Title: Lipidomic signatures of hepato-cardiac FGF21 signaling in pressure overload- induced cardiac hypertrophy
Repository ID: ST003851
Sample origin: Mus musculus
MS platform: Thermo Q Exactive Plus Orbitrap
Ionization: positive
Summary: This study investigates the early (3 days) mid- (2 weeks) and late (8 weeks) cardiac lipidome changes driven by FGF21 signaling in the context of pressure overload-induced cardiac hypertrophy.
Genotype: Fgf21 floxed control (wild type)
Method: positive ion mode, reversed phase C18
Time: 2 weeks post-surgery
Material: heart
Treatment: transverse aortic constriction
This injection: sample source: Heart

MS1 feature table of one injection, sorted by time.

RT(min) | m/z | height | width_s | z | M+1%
6.86 | 798.5399 | 4.5e5 | 11 | 1 | 60
6.86 | 781.8494 | 3.4e5 | 8 | - | -
6.86 | 913.5785 | 3.4e5 | 13 | - | -
6.86 | 839.5509 | 3.1e5 | 15 | - | -
6.86 | 624.4870 | 3.1e5 | 9 | - | -
6.88 | 866.6236 | 4.9e5 | 15 | - | -
6.88 | 850.5580 | 2.6e5 | 18 | - | -
6.88 | 415.2107 | 1.9e5 | 33 | - | -
6.89 | 804.5500 | 1.3e6 | 15 | 1 | 56
6.89 | 818.5653 | 5.9e5 | 13 | - | -
6.89 | 1486.0232 | 3.1e5 | 5 | - | -
6.89 | 391.2833 | 2.2e5 | 30 | - | -
6.89 | 196.5221 | 1.6e5 | 6 | - | -
6.89 | 185.9831 | 1.2e5 | 30 | - | -
6.92 | 198.8536 | 3.7e5 | 9 | - | -
6.92 | 551.5026 | 3.5e5 | 12 | - | -
6.92 | 198.8512 | 2.0e5 | 7 | - | -
6.92 | 198.9757 | 1.9e5 | 5 | - | -
6.92 | 198.9819 | 1.7e5 | 6 | - | -
6.95 | 768.5914 | 1.7e6 | 9 | 1 | 58
6.95 | 536.5032 | 2.4e5 | 7 | - | -
6.95 | 419.3148 | 2.2e5 | 25 | - | -
6.96 | 742.5744 | 1.4e6 | 11 | 1 | 36
6.96 | 866.6364 | 8.5e5 | 7 | 1 | 60
6.96 | 880.5681 | 8.3e5 | 7 | - | -
6.96 | 658.5402 | 3.3e5 | 52 | 1 | 45
6.96 | 225.1310 | 2.4e5 | 9 | - | -
6.96 | 228.2317 | 1.9e5 | 19 | - | -
6.96 | 196.6319 | 1.8e5 | 5 | - | -
6.98 | 167.1540 | 1.6e6 | 14 | - | -
6.98 | 812.5174 | 7.4e5 | 12 | 1 | 56
6.98 | 717.5903 | 5.0e5 | 7 | - | -
6.98 | 754.5740 | 4.4e5 | 10 | 1 | 69
6.98 | 863.5423 | 4.4e5 | 5 | - | -
6.98 | 199.8706 | 3.3e5 | 6 | - | -
6.98 | 567.9098 | 2.7e5 | 18 | 2 | 55
6.98 | 199.8687 | 2.2e5 | 7 | - | -
6.98 | 440.3575 | 1.7e5 | 15 | - | -
6.98 | 178.1223 | 1.5e5 | 8 | - | -
7.01 | 877.6405 | 1.4e6 | 10 | 1 | 76
7.01 | 891.6580 | 9.5e5 | 12 | 1 | 55
7.01 | 700.5711 | 8.0e5 | 8 | 1 | 47
7.01 | 650.4901 | 5.8e5 | 6 | - | -
7.01 | 313.2729 | 2.8e5 | 29 | - | -
7.01 | 572.4367 | 1.8e5 | 11 | - | -
7.04 | 736.5847 | 5.2e5 | 7 | - | -
7.04 | 659.9933 | 4.8e5 | 9 | - | -
7.06 | 339.2886 | 5.2e5 | 10 | - | -
7.06 | 757.5576 | 2.9e5 | 10 | - | -
7.06 | 649.5027 | 2.5e5 | 10 | - | -
7.06 | 195.7435 | 1.8e5 | 9 | - | -
7.07 | 659.4912 | 3.1e5 | 9 | - | -
7.07 | 1463.1478 | 3.0e5 | 5 | 1 | 64
7.07 | 743.5439 | 2.9e5 | 8 | - | -
7.07 | 162.0758 | 1.9e5 | 9 | - | -
7.07 | 193.5743 | 1.7e5 | 8 | - | -
7.10 | 720.5538 | 9.3e5 | 14 | 1 | 43
7.10 | 193.5770 | 4.7e5 | 7 | - | -
7.10 | 828.6532 | 4.2e5 | 9 | - | -
7.10 | 680.5252 | 3.2e5 | 6 | - | -
7.10 | 226.1198 | 3.1e5 | 11 | - | -
7.10 | 780.5893 | 3.0e5 | 14 | - | -
7.10 | 193.6988 | 2.4e5 | 9 | - | -
7.10 | 445.3668 | 2.2e5 | 7 | - | -
7.10 | 193.7061 | 2.0e5 | 9 | - | -
7.10 | 197.7676 | 2.0e5 | 5 | - | -
7.10 | 193.8286 | 1.2e5 | 11 | - | -
7.11 | 193.5796 | 6.8e5 | 7 | - | -
7.11 | 193.7015 | 3.9e5 | 12 | - | -
7.11 | 189.7635 | 3.6e5 | 9 | - | -
7.11 | 619.7731 | 2.8e5 | 22 | - | -
7.11 | 193.7083 | 2.7e5 | 9 | - | -
7.13 | 189.7660 | 6.9e5 | 9 | - | -
7.13 | 758.8028 | 3.2e5 | 7 | - | -
7.13 | 175.1227 | 1.3e5 | 17 | - | -
7.15 | 759.2514 | 3.2e5 | 9 | - | -
7.15 | 150.1275 | 2.3e5 | 114 | - | -
7.19 | 690.5069 | 4.7e5 | 9 | 1 | 39
7.19 | 796.5229 | 3.6e5 | 7 | - | -
7.19 | 372.2220 | 1.3e5 | 15 | - | -
7.21 | 710.5117 | 4.8e5 | 9 | 1 | 49
7.21 | 698.5127 | 3.0e5 | 10 | - | -
7.21 | 1482.0861 | 2.9e5 | 7 | - | -
7.21 | 619.4386 | 2.5e5 | 12 | - | -
7.21 | 768.5510 | 2.2e5 | 4 | - | -
7.21 | 433.8301 | 2.1e5 | 7 | - | -
7.21 | 371.3148 | 1.8e5 | 25 | - | -
7.21 | 1490.1124 | 1.8e5 | 6 | - | -
7.21 | 165.0908 | 1.7e5 | 10 | - | -
7.21 | 1484.0925 | 1.4e5 | 5 | - | -
7.21 | 517.8839 | 1.3e5 | 9 | - | -
7.21 | 169.0856 | 1.2e5 | 68 | - | -
7.23 | 430.3806 | 1.6e6 | 8 | 1 | 34
7.23 | 865.6491 | 2.7e5 | 10 | 1 | 60
7.23 | 812.5252 | 2.0e5 | 10 | - | -
7.23 | 867.5649 | 2.0e5 | 12 | - | -
7.23 | 486.5025 | 1.6e5 | 28 | - | -
7.23 | 196.1329 | 9.6e4 | 5 | - | -
7.24 | 869.5906 | 2.7e5 | 11 | - | -
7.24 | 1475.1496 | 2.1e5 | 6 | 1 | 93
7.24 | 605.3149 | 1.3e5 | 6 | - | -
7.24 | 394.3520 | 1.3e5 | 15 | - | -
7.24 | 839.5442 | 1.1e5 | 7 | - | -
7.24 | 185.9831 | 9.9e4 | 7 | - | -
7.24 | 176.1279 | 7.8e4 | 4 | - | -
7.26 | 774.5437 | 2.1e5 | 17 | - | -
7.26 | 749.5885 | 1.1e5 | 10 | - | -
7.26 | 179.1063 | 8.0e4 | 9 | - | -
7.28 | 651.5346 | 1.3e6 | 13 | 1 | 57
7.28 | 850.5571 | 7.5e5 | 14 | 1 | 60
7.28 | 164.1431 | 3.6e5 | 11 | - | -
7.28 | 884.6143 | 2.3e5 | 13 | - | -
7.28 | 895.6168 | 1.4e5 | 6 | - | -
7.28 | 704.5591 | 1.2e5 | 8 | - | -
7.28 | 496.4201 | 9.4e4 | 62 | - | -
7.29 | 867.5843 | 1.5e6 | 13 | 1 | 54
7.29 | 842.5647 | 7.8e5 | 12 | 1 | 40
7.29 | 730.5757 | 2.8e5 | 18 | 1 | 50
7.29 | 163.0750 | 2.3e5 | 71 | - | -
7.29 | 937.6622 | 2.1e5 | 10 | - | -
7.29 | 388.2532 | 1.5e5 | 11 | - | -
7.29 | 192.8522 | 1.4e5 | 10 | - | -
7.29 | 464.8302 | 1.1e5 | 9 | 2 | 64
7.29 | 614.4836 | 1.0e5 | 9 | - | -
7.29 | 197.1652 | 8.9e4 | 6 | - | -
7.29 | 269.2104 | 6.7e4 | 11 | - | -
7.31 | 1498.0815 | 4.3e5 | 9 | 1 | 68
7.31 | 824.5772 | 2.9e5 | 6 | - | -
7.31 | 878.6373 | 2.4e5 | 15 | - | -
7.31 | 558.3839 | 2.2e5 | 6 | - | -
7.31 | 813.5277 | 2.0e5 | 7 | - | -
7.31 | 684.5561 | 1.2e5 | 13 | - | -
7.31 | 196.2685 | 1.2e5 | 8 | - | -
7.31 | 559.0527 | 1.2e5 | 15 | - | -
7.31 | 833.5679 | 1.1e5 | 7 | - | -
7.31 | 200.5672 | 9.8e4 | 8 | - | -
7.31 | 416.2139 | 7.3e4 | 7 | - | -
7.31 | 200.6892 | 6.8e4 | 5 | - | -
7.33 | 1480.0345 | 7.1e5 | 6 | 1 | 82
7.33 | 599.5026 | 5.4e5 | 7 | 1 | 44
7.33 | 748.5849 | 2.1e5 | 9 | - | -
7.33 | 874.6417 | 1.7e5 | 11 | 1 | 72
7.33 | 572.4364 | 1.6e5 | 15 | - | -
7.33 | 841.6388 | 1.5e5 | 8 | - | -
7.33 | 200.5693 | 1.3e5 | 8 | - | -
7.33 | 208.1328 | 8.1e4 | 6 | - | -
7.33 | 369.4275 | 7.8e4 | 16 | - | -
7.33 | 192.9805 | 7.7e4 | 6 | - | -
7.35 | 749.6161 | 3.2e5 | 8 | 1 | 53
7.35 | 827.6256 | 2.9e5 | 7 | 1 | 56
7.35 | 762.5026 | 2.9e5 | 10 | 1 | 54
7.35 | 852.6077 | 2.3e5 | 8 | 1 | 56
7.35 | 826.5567 | 2.0e5 | 15 | 1 | 62
7.35 | 196.2700 | 1.7e5 | 4 | - | -
7.35 | 770.5701 | 1.3e5 | 10 | - | -
7.35 | 785.3042 | 1.3e5 | 6 | - | -
7.35 | 172.1522 | 1.1e5 | 26 | - | -
7.35 | 904.5885 | 1.0e5 | 14 | - | -
7.35 | 200.6903 | 9.0e4 | 4 | - | -
7.35 | 168.1015 | 7.2e4 | 19 | - | -
7.37 | 169.1696 | 1.4e6 | 41 | - | -
7.37 | 690.5426 | 4.1e5 | 11 | 1 | 40
7.37 | 762.6008 | 2.4e5 | 6 | 1 | 53
7.37 | 767.5788 | 2.2e5 | 6 | - | -
7.37 | 754.5368 | 1.3e5 | 5 | - | -
7.37 | 781.5961 | 1.2e5 | 3 | - | -
7.37 | 844.5729 | 1.1e5 | 6 | - | -
7.37 | 355.2841 | 7.9e4 | 14 | - | -
7.37 | 170.1540 | 6.7e4 | 12 | - | -
7.38 | 171.1852 | 9.7e5 | 14 | - | -
7.38 | 842.6358 | 7.3e5 | 14 | - | -
7.38 | 787.5770 | 6.7e5 | 12 | - | -
7.38 | 804.5505 | 3.7e5 | 10 | 1 | 49
7.38 | 199.1801 | 2.2e5 | 89 | - | -
7.38 | 279.1584 | 2.1e5 | 72 | - | -
7.38 | 399.2498 | 1.4e5 | 67 | - | -
7.38 | 844.6430 | 1.4e5 | 5 | - | -
7.38 | 737.5310 | 1.3e5 | 28 | - | -
7.38 | 829.5521 | 1.1e5 | 15 | - | -
7.38 | 318.3146 | 9.9e4 | 14 | - | -
7.38 | 298.1853 | 9.2e4 | 19 | - | -
7.38 | 388.2684 | 8.0e4 | 18 | - | -
7.38 | 242.2585 | 7.5e4 | 25 | - | -
7.39 | 171.1489 | 5.6e5 | 17 | - | -
7.39 | 837.5726 | 1.4e5 | 13 | - | -
7.39 | 532.8888 | 1.3e5 | 4 | - | -
7.39 | 634.5402 | 1.1e5 | 33 | - | -
7.39 | 895.6146 | 7.8e4 | 5 | - | -
7.40 | 195.1224 | 2.0e5 | 17 | - | -
7.40 | 771.5728 | 8.7e4 | 13 | - | -
7.42 | 843.6406 | 3.3e5 | 15 | - | -
7.42 | 736.5284 | 2.7e5 | 11 | - | -
7.42 | 1478.1112 | 2.2e5 | 6 | 1 | 89
7.42 | 238.2272 | 1.9e5 | 25 | - | -
7.42 | 836.5249 | 1.5e5 | 18 | - | -
7.42 | 482.4044 | 1.2e5 | 66 | - | -
7.44 | 789.5255 | 2.5e5 | 12 | - | -
7.44 | 452.3938 | 1.1e5 | 64 | - | -
7.44 | 620.4417 | 1.0e5 | 7 | - | -
7.44 | 831.5497 | 1.0e5 | 9 | - | -
7.44 | 929.6565 | 7.9e4 | 12 | - | -
7.44 | 704.5152 | 7.8e4 | 16 | - | -
7.44 | 197.1422 | 7.1e4 | 7 | - | -
7.47 | 790.5214 | 1.1e6 | 7 | 1 | 38
7.47 | 702.4919 | 7.2e5 | 10 | 2 | 94
7.47 | 468.6629 | 2.8e5 | 9 | - | -
7.47 | 558.7183 | 2.0e5 | 7 | - | -
7.47 | 469.3317 | 1.2e5 | 9 | - | -
7.47 | 988.7537 | 9.8e4 | 9 | - | -
7.47 | 227.1272 | 7.2e4 | 8 | - | -
7.49 | 619.7730 | 2.4e5 | 10 | - | -
7.49 | 828.5482 | 1.5e5 | 24 | - | -
7.49 | 346.2216 | 8.7e4 | 20 | - | -
7.49 | 590.4260 | 6.9e4 | 54 | - | -
7.51 | 730.5407 | 9.1e5 | 7 | 1 | 54
7.51 | 494.8807 | 1.8e5 | 13 | 2 | 72
7.51 | 830.5457 | 1.6e5 | 15 | - | -
7.51 | 837.0713 | 1.4e5 | 19 | - | -
7.51 | 934.6355 | 9.1e4 | 7 | - | -
7.51 | 625.4952 | 8.0e4 | 9 | - | -
7.51 | 226.1585 | 7.2e4 | 13 | - | -
7.52 | 814.5700 | 1.5e6 | 11 | 1 | 50
7.52 | 816.5513 | 9.7e5 | 8 | - | -
7.52 | 468.9974 | 2.3e5 | 12 | - | -
7.52 | 1403.9745 | 1.5e5 | 9 | 1 | 110
7.52 | 1486.0801 | 1.5e5 | 9 | 1 | 92
7.52 | 230.2474 | 8.1e4 | 17 | - | -
7.52 | 802.6042 | 7.9e4 | 9 | - | -
7.52 | 610.5404 | 7.6e4 | 14 | - | -
7.52 | 800.5176 | 7.4e4 | 7 | - | -
7.53 | 906.6055 | 1.7e6 | 8 | 1 | 56
7.53 | 850.6420 | 8.7e5 | 12 | 1 | 45
7.53 | 889.5792 | 7.7e5 | 9 | 1 | 53
7.53 | 744.5542 | 6.5e5 | 10 | 1 | 48
7.53 | 625.5186 | 6.1e5 | 10 | 1 | 48
7.53 | 853.6406 | 3.8e5 | 8 | 1 | 46
7.53 | 906.5825 | 2.4e5 | 8 | 1 | 59
7.53 | 653.5507 | 1.8e5 | 7 | 1 | 40
7.53 | 930.6061 | 1.6e5 | 5 | 1 | 40
7.53 | 528.4100 | 1.4e5 | 41 | - | -
7.53 | 889.5574 | 1.4e5 | 8 | - | -
7.53 | 909.6686 | 1.2e5 | 8 | 1 | 58
7.53 | 162.1274 | 8.0e4 | 60 | - | -
7.55 | 867.6583 | 2.3e5 | 10 | 1 | 56
7.55 | 777.5634 | 1.9e5 | 9 | - | -
7.55 | 184.1805 | 1.9e5 | 32 | - | -
7.55 | 338.3408 | 1.8e5 | 41 | - | -
7.55 | 210.1961 | 1.7e5 | 83 | - | -
7.55 | 170.0961 | 9.2e4 | 21 | - | -
7.55 | 717.5620 | 9.1e4 | 4 | - | -
7.55 | 329.0044 | 9.1e4 | 57 | - | -
7.55 | 757.5944 | 8.1e4 | 12 | - | -
7.55 | 258.2786 | 7.1e4 | 17 | - | -
7.55 | 348.2374 | 6.8e4 | 17 | - | -
7.55 | 184.1692 | 6.8e4 | 13 | - | -
7.55 | 332.2060 | 6.7e4 | 18 | - | -
7.58 | 788.5226 | 4.2e5 | 14 | - | -
7.58 | 344.2271 | 1.6e5 | 25 | - | -
7.58 | 346.3096 | 1.6e5 | 78 | - | -
7.58 | 552.4619 | 1.3e5 | 8 | - | -
7.58 | 799.5928 | 1.1e5 | 10 | - | -
7.58 | 856.5801 | 1.1e5 | 8 | - | -
7.58 | 341.3042 | 9.8e4 | 43 | - | -
7.58 | 297.2416 | 9.5e4 | 17 | - | -
7.58 | 502.3731 | 7.3e4 | 13 | - | -
7.58 | 182.1649 | 7.1e4 | 29 | - | -
7.60 | 1482.0496 | 4.8e5 | 6 | 1 | 83
7.60 | 390.2478 | 1.1e5 | 7 | - | -
7.60 | 892.6523 | 7.7e4 | 9 | - | -
7.64 | 866.6360 | 4.3e5 | 17 | - | -
7.64 | 1432.0358 | 2.7e5 | 7 | - | -
7.64 | 738.5042 | 1.9e5 | 12 | - | -
7.64 | 756.5898 | 1.2e5 | 23 | - | -
7.64 | 838.6102 | 1.2e5 | 6 | - | -
7.64 | 468.3889 | 1.1e5 | 62 | - | -
7.64 | 153.0907 | 9.5e4 | 54 | - | -
7.64 | 274.1642 | 8.6e4 | 51 | - | -
7.67 | 224.1276 | 1.4e6 | 24 | - | -
7.67 | 794.5600 | 6.7e5 | 5 | - | -
7.67 | 575.5027 | 5.6e5 | 9 | 1 | 40
7.67 | 747.6037 | 5.5e5 | 8 | - | -
7.67 | 762.5401 | 2.8e5 | 13 | - | -
7.67 | 842.6052 | 2.4e5 | 9 | - | -
7.67 | 731.5162 | 2.0e5 | 15 | - | -
7.67 | 756.5527 | 1.7e5 | 14 | - | -
7.67 | 656.5240 | 1.6e5 | 10 | - | -
7.67 | 222.1120 | 1.4e5 | 38 | - | -
7.67 | 575.4680 | 1.1e5 | 6 | - | -
7.67 | 556.4412 | 9.4e4 | 25 | - | -
7.67 | 282.2784 | 9.0e4 | 22 | - | -
7.67 | 432.2947 | 9.0e4 | 23 | - | -
7.67 | 516.3312 | 8.4e4 | 58 | - | -
7.67 | 358.3672 | 7.7e4 | 44 | - | -
7.70 | 526.2922 | 1.7e6 | 10 | 1 | 27
7.70 | 385.2728 | 5.6e5 | 10 | 1 | 27
7.70 | 786.4835 | 1.7e5 | 8 | - | -
7.70 | 657.5282 | 1.3e5 | 5 | - | -
7.70 | 187.2537 | 1.2e5 | 10 | - | -
7.70 | 194.4207 | 1.2e5 | 7 | - | -
7.70 | 191.5584 | 9.5e4 | 8 | - | -
7.70 | 704.5604 | 9.5e4 | 8 | - | -
7.70 | 189.3648 | 7.6e4 | 5 | - | -
7.72 | 692.5586 | 1.5e6 | 14 | 1 | 41
7.72 | 508.2815 | 1.3e6 | 10 | 1 | 28
7.72 | 364.2602 | 5.2e5 | 10 | 1 | 24
7.72 | 730.5016 | 3.2e5 | 8 | - | -
7.72 | 763.5462 | 2.3e5 | 12 | - | -
7.72 | 867.6391 | 2.3e5 | 18 | - | -
7.72 | 187.2557 | 2.1e5 | 6 | - | -
7.72 | 520.0481 | 1.8e5 | 14 | - | -
7.72 | 849.6270 | 1.6e5 | 7 | - | -
7.72 | 747.8524 | 1.6e5 | 10 | - | -
7.72 | 864.6643 | 1.3e5 | 10 | - | -
7.72 | 266.2836 | 1.0e5 | 9 | - | -
7.72 | 186.1961 | 8.7e4 | 11 | - | -
7.72 | 584.4727 | 7.8e4 | 46 | - | -
7.74 | 770.5086 | 1.6e6 | 14 | 1 | 47
7.74 | 849.6464 | 1.3e6 | 10 | - | -
7.74 | 1494.0882 | 3.7e5 | 10 | 1 | 119
7.74 | 824.6263 | 3.3e5 | 15 | 1 | 58
7.74 | 660.4893 | 1.1e5 | 46 | - | -
7.74 | 302.3046 | 9.4e4 | 65 | - | -
7.74 | 191.5564 | 7.7e4 | 6 | - | -
7.74 | 186.1849 | 6.7e4 | 14 | - | -
7.75 | 788.5951 | 4.0e5 | 21 | - | -
7.75 | 641.5503 | 3.1e5 | 12 | 1 | 54
7.75 | 227.1273 | 8.4e4 | 33 | - | -
7.75 | 209.1169 | 7.2e4 | 28 | - | -
7.77 | 730.5163 | 2.5e5 | 15 | - | -
7.77 | 918.6044 | 2.2e5 | 8 | 1 | 54
7.77 | 391.2834 | 2.1e5 | 65 | - | -
7.77 | 910.6293 | 2.0e5 | 13 | - | -
7.77 | 861.5990 | 1.7e5 | 10 | - | -
7.77 | 283.1744 | 1.2e5 | 67 | - | -
7.77 | 328.1958 | 1.1e5 | 36 | - | -
7.77 | 297.2418 | 6.9e4 | 30 | - | -
7.78 | 770.5686 | 2.2e5 | 15 | 1 | 53
7.78 | 520.3822 | 1.1e5 | 15 | - | -
7.78 | 438.2971 | 8.9e4 | 13 | - | -
7.78 | 269.2105 | 6.7e4 | 17 | - | -
7.80 | 627.5342 | 2.9e5 | 14 | - | -
7.80 | 228.1954 | 1.5e5 | 45 | - | -
7.80 | 152.0703 | 1.2e5 | 64 | - | -
7.80 | 769.6217 | 1.1e5 | 11 | - | -
7.80 | 183.1013 | 1.0e5 | 65 | - | -
7.80 | 556.5289 | 8.8e4 | 5 | - | -
7.80 | 831.5526 | 8.3e4 | 14 | - | -
7.80 | 336.2009 | 7.3e4 | 27 | - | -
7.80 | 546.3996 | 7.0e4 | 31 | - | -
7.81 | 1490.0554 | 9.3e5 | 11 | 1 | 87
7.81 | 716.5590 | 4.2e5 | 13 | - | -
7.81 | 843.5843 | 2.4e5 | 11 | 1 | 56
7.81 | 802.5734 | 2.2e5 | 9 | - | -
7.81 | 826.5568 | 2.0e5 | 9 | - | -
7.81 | 484.3837 | 2.0e5 | 57 | - | -
7.81 | 814.5719 | 1.9e5 | 8 | - | -
7.81 | 195.1224 | 1.7e5 | 28 | - | -
7.81 | 788.5582 | 1.3e5 | 16 | - | -
7.81 | 362.2529 | 9.9e4 | 7 | - | -
7.81 | 637.4864 | 9.8e4 | 8 | 1 | 57
7.81 | 208.1329 | 9.2e4 | 51 | - | -
7.81 | 334.1852 | 8.6e4 | 34 | - | -
7.81 | 614.4836 | 7.4e4 | 28 | - | -
7.81 | 476.3061 | 7.2e4 | 13 | - | -
7.81 | 708.5119 | 6.9e4 | 7 | - | -
7.83 | 164.1431 | 4.1e5 | 34 | - | -
7.83 | 637.5190 | 4.0e5 | 11 | 1 | 48
7.83 | 865.6425 | 2.4e5 | 11 | - | -
7.83 | 300.2010 | 1.4e5 | 34 | - | -
7.83 | 389.3962 | 1.3e5 | 51 | - | -
7.83 | 376.2322 | 9.3e4 | 54 | - | -
7.83 | 788.6142 | 8.3e4 | 10 | - | -
7.83 | 913.6624 | 8.0e4 | 7 | - | -
7.83 | 852.6488 | 7.8e4 | 14 | - | -
7.83 | 227.2113 | 7.6e4 | 28 | - | -
7.83 | 193.1220 | 7.2e4 | 32 | - | -
7.83 | 712.5268 | 6.7e4 | 4 | - | -
7.85 | 224.1277 | 1.8e6 | 32 | - | -
7.85 | 186.0578 | 4.8e5 | 38 | - | -
7.85 | 800.5194 | 3.1e5 | 10 | 1 | 52
7.85 | 860.5949 | 2.2e5 | 17 | - | -
7.85 | 879.6576 | 1.7e5 | 6 | - | -
7.85 | 526.4307 | 1.4e5 | 49 | - | -
7.85 | 628.5385 | 1.3e5 | 12 | - | -
7.85 | 871.6155 | 8.1e4 | 10 | - | -
7.85 | 170.0961 | 7.2e4 | 33 | - | -
7.89 | 854.6363 | 3.9e5 | 15 | 1 | 47
7.89 | 601.5186 | 3.3e5 | 9 | 1 | 50
7.89 | 1484.0667 | 2.0e5 | 7 | 1 | 76
7.89 | 836.5883 | 2.0e5 | 8 | - | -
7.89 | 239.1484 | 1.9e5 | 64 | - | -
7.89 | 829.6401 | 1.5e5 | 10 | - | -
7.89 | 757.5257 | 1.3e5 | 8 | - | -
7.89 | 161.1070 | 1.2e5 | 49 | - | -
7.89 | 179.1063 | 9.4e4 | 43 | - | -
7.89 | 156.1381 | 9.3e4 | 62 | - | -
7.89 | 300.1438 | 8.7e4 | 53 | - | -
7.89 | 757.5583 | 7.9e4 | 17 | - | -
7.89 | 392.2869 | 6.9e4 | 15 | - | -
7.92 | 718.5751 | 1.3e6 | 21 | 1 | 44
